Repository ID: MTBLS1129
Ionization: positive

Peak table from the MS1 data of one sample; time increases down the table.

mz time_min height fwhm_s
356.684 2.78 8.3e3 2
416.200 2.78 7.6e3 2
793.441 2.78 5.5e3 2
114.128 2.78 4.9e3 2
583.646 2.78 4.8e3 1
437.991 2.78 3.4e3 2
248.223 2.78 2.1e4 2
492.651 2.78 3.7e3 2
622.317 2.78 3.4e3 3
442.927 2.79 1.7e4 2
663.882 2.79 6.9e3 2
441.789 2.79 6.2e3 2
882.558 2.79 4.8e3 2
277.802 2.79 4.7e3 3
455.573 2.79 4.4e3 2
622.574 2.79 3.7e3 1
255.010 2.79 3.3e3 8
481.498 2.79 5.6e3 2
481.748 2.80 5.7e3 2
555.361 2.80 4.6e3 2
592.782 2.80 3.3e3 2
446.264 2.80 3.2e3 3
583.300 2.80 1.0e4 3
583.045 2.80 7.1e3 2
640.343 2.80 5.1e3 2
245.135 2.80 5.0e3 2
777.057 2.80 3.1e3 2
462.256 2.81 1.1e4 2
640.136 2.81 4.5e3 3
530.757 2.81 3.3e3 2
447.596 2.81 3.1e3 2
472.773 2.81 5.4e3 2
711.304 2.81 3.2e3 2
273.095 2.82 4.4e3 2
643.833 2.83 4.4e3 2
502.565 2.83 3.4e3 2
481.261 2.83 1.8e4 2
521.244 2.83 3.7e3 3
476.307 2.84 2.3e4 2
498.944 2.84 2.0e4 2
747.912 2.84 8.5e3 2
629.640 2.84 7.0e3 2
511.591 2.84 5.8e3 2
459.276 2.84 4.5e3 2
218.977 2.84 4.3e3 6
682.363 2.84 4.1e3 2
383.949 2.84 3.7e3 2
659.965 2.85 5.0e3 2
539.785 2.85 3.8e3 4
609.119 2.85 1.1e4 2
645.316 2.85 4.6e3 2
609.316 2.86 8.0e3 2
760.893 2.86 7.9e3 2
761.145 2.86 7.5e3 1
590.303 2.86 6.6e3 2
538.282 2.86 6.0e3 2
760.643 2.86 4.6e3 3
609.521 2.86 3.4e3 2
236.073 2.86 3.2e3 7
554.266 2.86 1.4e4 2
608.916 2.86 9.7e3 2
434.193 2.86 9.2e3 2
538.530 2.86 7.6e3 2
730.079 2.86 6.4e3 3
847.897 2.86 5.6e3 2
433.944 2.87 9.4e3 2
594.614 2.87 8.2e3 2
578.253 2.87 6.0e3 2
629.845 2.87 5.6e3 2
255.013 2.87 3.3e3 2
552.786 2.87 6.1e3 2
501.603 2.87 5.7e3 2
501.944 2.87 4.4e3 2
552.536 2.87 3.9e3 2
393.954 2.88 1.9e4 2
402.688 2.88 1.4e4 2
402.940 2.88 1.3e4 2
474.908 2.88 1.2e4 2
785.390 2.88 1.2e4 2
536.581 2.88 1.1e4 2
360.186 2.88 4.7e3 3
56.966 2.88 3.2e3 113
549.237 2.88 3.2e3 2
804.868 2.88 3.2e3 2
516.311 2.89 9.9e3 2
279.096 2.89 7.6e3 3
659.851 2.89 3.3e3 3
322.557 2.89 3.1e3 2
637.866 2.89 5.3e3 2
508.750 2.89 5.0e3 2
508.999 2.89 4.8e3 3
638.376 2.89 4.2e3 3
577.552 2.89 3.7e3 2
659.841 2.89 3.1e3 3
156.041 2.90 8.9e3 174
681.381 2.90 7.5e3 2
656.310 2.90 5.3e3 2
677.994 2.90 3.2e3 2
462.744 2.90 1.8e4 2
407.457 2.90 9.4e3 2
218.974 2.90 4.5e3 3
542.940 2.90 4.4e3 2
598.798 2.90 4.0e3 2
481.717 2.90 3.1e3 2
520.332 2.91 1.7e4 2
407.709 2.91 7.0e3 2
321.483 2.91 4.5e3 2
434.229 2.91 3.5e3 2
525.286 2.91 1.2e4 2
257.975 2.91 4.9e3 3
224.075 2.92 4.7e3 2
282.903 2.92 3.1e3 7
583.798 2.92 4.2e3 3
255.010 2.92 3.2e3 4
572.813 2.93 7.4e3 2
471.260 2.93 5.4e3 2
231.910 2.93 5.4e3 2
394.864 2.93 5.2e3 3
591.796 2.93 3.8e3 3
564.319 2.93 1.8e4 2
471.009 2.93 4.5e3 3
147.035 2.93 3.8e3 66
422.222 2.93 3.2e3 2
483.762 2.94 3.4e3 2
344.185 2.94 1.5e4 2
400.242 2.95 1.7e4 2
600.349 2.95 1.2e4 2
655.083 2.95 1.1e4 2
655.329 2.95 8.1e3 3
610.846 2.95 8.0e3 2
514.803 2.95 6.6e3 3
524.471 2.95 5.3e3 2
434.220 2.95 3.8e3 2
433.966 2.95 3.8e3 2
441.272 2.95 3.4e3 2
448.210 2.95 1.4e4 2
112.978 2.95 1.2e4 120
654.832 2.95 7.8e3 3
239.966 2.95 7.0e3 65
554.067 2.95 6.1e3 2
524.068 2.95 5.6e3 2
600.842 2.95 4.8e3 1
412.879 2.95 4.7e3 2
553.810 2.95 4.6e3 2
671.810 2.95 3.4e3 2
618.823 2.95 3.2e3 2
571.333 2.95 3.2e3 3
648.795 2.96 4.9e3 2
762.401 2.96 3.9e3 3
544.522 2.97 1.1e4 2
544.271 2.97 9.1e3 2
564.361 2.97 1.3e4 2
544.265 2.97 9.1e3 2
569.313 2.97 8.5e3 2
725.353 2.97 5.5e3 2
255.010 2.97 3.3e3 10
514.220 2.97 3.2e3 2
522.205 2.98 8.7e3 2
272.936 2.98 8.4e3 19
503.232 2.98 5.3e3 2
348.475 2.98 4.4e3 2
632.305 2.98 3.2e3 2
459.228 2.99 2.1e4 2
611.967 2.99 9.7e3 2
555.628 2.99 8.2e3 2
555.290 2.99 4.5e3 2
468.967 2.99 3.6e3 2
832.928 2.99 3.4e3 2
73.532 2.99 3.3e3 111
666.351 3.00 1.7e4 3
666.751 3.00 1.2e4 2
555.455 3.00 8.2e3 1
436.912 3.00 5.5e3 2
654.862 3.00 5.2e3 2
257.975 3.00 5.1e3 3
218.977 3.00 4.2e3 10
459.982 3.00 4.2e3 2
666.345 3.00 1.6e4 4
666.550 3.00 1.4e4 3
183.185 3.00 6.6e3 2
666.951 3.00 5.2e3 3
199.188 3.00 4.7e3 149
832.680 3.00 3.8e3 2
257.979 3.01 4.8e3 8
616.664 3.01 4.1e3 2
703.033 3.01 3.3e3 2
783.357 3.01 4.1e3 3
539.959 3.01 3.7e3 2
316.054 3.02 2.1e4 1
231.907 3.02 1.2e4 20
188.919 3.02 1.2e4 1
280.099 3.02 9.5e3 2
101.950 3.02 9.1e3 2
151.035 3.02 8.2e3 36
216.952 3.02 4.9e3 2
541.285 3.02 9.6e3 2
272.933 3.02 7.9e3 3
507.779 3.02 4.2e3 2
496.275 3.02 3.9e3 2
556.328 3.02 3.7e3 3
783.853 3.03 2.3e4 2
535.555 3.03 1.0e4 3
652.029 3.03 8.3e3 2
613.337 3.03 5.0e3 2
179.063 3.03 3.8e3 3
501.600 3.03 3.4e3 3
456.677 3.03 3.3e3 2
874.399 3.03 3.3e3 1
608.384 3.03 1.0e4 2
636.155 3.03 4.3e3 2
763.584 3.03 4.1e3 2
763.381 3.03 3.6e3 2
566.597 3.03 3.6e3 1
522.905 3.03 3.4e3 2
553.950 3.04 1.1e4 2
763.179 3.04 3.8e3 2
274.137 3.04 4.3e3 2
648.161 3.05 3.8e3 1
236.070 3.05 3.3e3 2
646.845 3.05 1.4e4 2
444.217 3.05 3.8e3 2
527.765 3.05 3.6e3 2
647.996 3.05 3.4e3 2
282.903 3.05 3.3e3 9
545.565 3.05 3.1e3 3
779.897 3.06 1.2e4 2
532.918 3.06 1.0e4 2
399.940 3.06 8.0e3 2
400.193 3.06 7.6e3 2
689.312 3.06 2.3e4 2
689.112 3.06 2.2e4 2
861.387 3.06 1.6e4 2
688.910 3.06 1.0e4 2
540.041 3.06 5.1e3 2
199.190 3.06 4.4e3 4
539.794 3.06 3.9e3 3
689.513 3.07 1.9e4 2
861.135 3.07 1.4e4 2
689.712 3.07 1.3e4 2
272.936 3.07 7.6e3 4
860.885 3.07 7.3e3 2
502.774 3.07 6.5e3 2
505.771 3.08 4.8e3 2
257.979 3.08 4.6e3 4
481.234 3.08 2.0e4 2
721.349 3.08 5.8e3 2
493.883 3.08 3.8e3 2
556.989 3.09 2.1e4 2
491.256 3.09 8.1e3 2
736.873 3.09 6.8e3 2
427.482 3.09 6.0e3 2
834.974 3.09 4.7e3 3
569.641 3.09 4.6e3 2
737.384 3.09 4.6e3 2
504.237 3.09 3.9e3 2
627.651 3.09 3.9e3 2
736.388 3.09 3.8e3 2
627.327 3.09 3.1e3 2
652.412 3.09 6.2e3 2
427.733 3.09 4.5e3 2
657.363 3.09 3.6e3 1
679.346 3.09 3.2e3 3
675.105 3.10 1.8e4 2
843.629 3.10 1.7e4 2
674.905 3.10 1.6e4 2
698.108 3.10 1.6e4 2
843.372 3.10 1.6e4 2
675.305 3.10 1.4e4 2
843.869 3.10 1.4e4 2
697.907 3.10 1.4e4 2
872.383 3.10 1.3e4 2
698.308 3.10 1.2e4 2
872.132 3.10 1.0e4 2
674.704 3.10 9.1e3 2
844.122 3.10 8.4e3 2
843.121 3.10 8.3e3 2
697.712 3.10 7.6e3 2
698.512 3.10 7.5e3 3
872.885 3.10 6.8e3 2
698.710 3.10 5.6e3 3
871.881 3.10 4.9e3 2
326.066 3.10 4.2e3 2
698.922 3.10 3.4e3 3
675.503 3.10 1.0e4 2
551.946 3.10 3.4e3 1
539.298 3.11 1.2e4 2
590.820 3.11 9.8e3 2
808.436 3.11 3.6e3 1
497.211 3.11 1.9e4 2
243.206 3.11 1.6e4 2
279.092 3.11 8.1e3 21
273.951 3.11 4.8e3 3
745.310 3.11 4.4e3 2
509.860 3.11 4.3e3 3
484.563 3.11 3.8e3 3
218.974 3.11 3.7e3 2
451.219 3.12 8.4e3 2
552.805 3.12 4.0e3 2
506.521 3.12 3.3e3 2
422.550 3.12 1.0e4 2
633.320 3.12 5.8e3 3
536.056 3.12 5.3e3 3
326.827 3.12 5.1e3 2
535.806 3.12 4.7e3 2
489.733 3.12 4.1e3 2
435.198 3.13 4.1e3 2
655.894 3.13 3.4e3 2
430.221 3.14 6.6e3 2
696.437 3.14 4.2e3 2
273.166 3.14 1.3e4 4
692.862 3.14 4.4e3 2
713.425 3.15 6.9e3 2
464.019 3.15 5.0e3 2
717.667 3.15 4.8e3 3
357.217 3.15 3.9e3 2
876.814 3.15 3.7e3 3
717.849 3.15 3.1e3 3
229.142 3.15 1.4e4 6
236.999 3.15 5.3e3 11
377.252 3.15 3.1e3 2
260.185 3.16 2.3e4 2
217.107 3.16 7.8e3 3
572.832 3.16 6.0e3 2
520.774 3.16 4.4e3 3
173.080 3.16 3.9e3 3
562.303 3.16 3.7e3 2
562.507 3.16 3.4e3 1
358.713 3.16 1.2e4 2
394.198 3.16 4.3e3 2
716.424 3.16 3.6e3 1
301.074 3.16 3.5e3 73
460.253 3.16 3.1e3 2
204.106 3.17 4.5e3 2
377.685 3.17 3.4e3 1
464.284 3.18 4.7e3 2
199.188 3.18 4.5e3 32
569.276 3.18 4.2e3 3
218.977 3.18 4.1e3 9
527.946 3.18 3.9e3 2
304.212 3.19 3.9e3 2
495.682 3.19 3.2e3 2
231.907 3.20 5.4e3 2
185.115 3.20 4.4e3 3
257.975 3.20 4.4e3 11
485.779 3.20 4.0e3 2
256.954 3.20 3.1e3 37
574.311 3.20 8.6e3 2
574.061 3.20 6.1e3 3
82.014 3.20 5.4e3 119
765.077 3.20 3.6e3 3
503.789 3.21 9.4e3 2
503.536 3.21 8.8e3 3
231.910 3.21 5.1e3 3
545.273 3.21 4.6e3 2
188.069 3.21 3.9e3 5
271.117 3.21 3.8e3 2
671.050 3.21 3.6e3 2
452.224 3.21 3.3e3 1
272.936 3.22 7.7e3 20
671.043 3.22 3.1e3 2
772.297 3.23 3.4e3 3
882.480 3.23 3.3e3 2
772.422 3.23 3.3e3 2
358.541 3.23 2.0e4 1
560.972 3.23 1.5e4 2
327.159 3.23 1.5e4 2
190.086 3.23 8.2e3 2
840.949 3.23 4.0e3 2
430.716 3.23 3.5e3 2
328.159 3.23 3.3e3 2
573.957 3.23 3.2e3 2
686.494 3.23 3.2e3 2
255.010 3.23 3.1e3 7
431.708 3.24 1.5e4 2
791.421 3.24 7.5e3 3
633.539 3.24 6.8e3 2
633.141 3.24 5.3e3 2
633.742 3.24 5.0e3 2
791.168 3.24 5.0e3 2
738.904 3.24 3.7e3 3
344.188 3.24 6.6e3 1
610.331 3.24 4.8e3 2
802.425 3.24 4.0e3 2
645.597 3.25 8.5e3 2
645.346 3.25 6.5e3 3
555.292 3.25 4.6e3 2
860.781 3.25 3.7e3 2
545.555 3.25 2.4e4 2
545.305 3.25 1.9e4 2
555.042 3.25 6.8e3 2
546.058 3.25 6.4e3 3
739.389 3.25 4.7e3 3
688.597 3.25 3.6e3 2
626.835 3.25 3.3e3 3
740.048 3.25 3.2e3 2
445.081 3.25 3.2e3 2
215.050 3.26 2.3e4 2
472.023 3.26 1.5e4 2
726.734 3.26 1.2e4 3
633.340 3.26 1.1e4 3
